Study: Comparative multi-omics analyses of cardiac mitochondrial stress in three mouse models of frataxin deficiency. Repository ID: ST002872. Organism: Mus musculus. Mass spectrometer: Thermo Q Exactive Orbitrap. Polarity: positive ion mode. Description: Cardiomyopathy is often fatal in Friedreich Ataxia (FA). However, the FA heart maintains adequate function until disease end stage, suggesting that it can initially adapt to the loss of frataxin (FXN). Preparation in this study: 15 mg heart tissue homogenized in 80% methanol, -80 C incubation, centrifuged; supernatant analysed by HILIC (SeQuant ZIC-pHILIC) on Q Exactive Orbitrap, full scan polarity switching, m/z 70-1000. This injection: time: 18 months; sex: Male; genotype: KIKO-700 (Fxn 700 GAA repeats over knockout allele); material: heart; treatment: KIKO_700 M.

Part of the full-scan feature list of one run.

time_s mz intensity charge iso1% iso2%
434 354.078 6.0e4 - - -
434 340.068 5.0e4 - - -
434 174.076 4.6e4 - - -
434 122.060 3.7e4 - - -
435 332.164 2.3e5 - - -
435 202.108 2.2e5 - - -
435 136.076 1.9e5 1 11 -
435 118.092 1.8e5 - - -
435 575.125 1.7e5 1 20 -
435 184.097 1.3e5 - - -
435 181.064 1.2e5 - - -
435 122.547 1.2e5 - - -
435 160.062 9.1e4 - - -
435 291.053 7.0e4 - - -
435 159.157 6.9e4 - - -
435 102.034 6.5e4 - - -
435 177.137 5.9e4 - - -
435 390.162 5.5e4 - - -
435 167.082 5.4e4 - - -
435 221.092 5.4e4 - - -
435 164.082 4.9e4 - - -
435 144.138 4.3e4 - - -
435 260.063 4.1e4 - - -
435 150.078 3.9e4 - - -
435 243.134 3.7e4 - - -
435 324.091 3.5e4 - - -
437 311.127 2.4e5 1 18 -
437 120.093 7.6e4 - - -
437 333.109 7.2e4 - - -
437 119.093 6.4e4 - - -
437 118.101 5.4e4 - - -
437 310.129 5.2e4 - - -
437 108.081 4.8e4 - - -
437 112.076 3.9e4 - - -
437 240.159 3.6e4 - - -
438 118.083 2.0e5 - - -
438 328.139 1.6e5 - - -
438 365.228 1.0e5 - - -
438 510.183 8.8e4 - - -
438 619.160 8.4e4 1 50 -
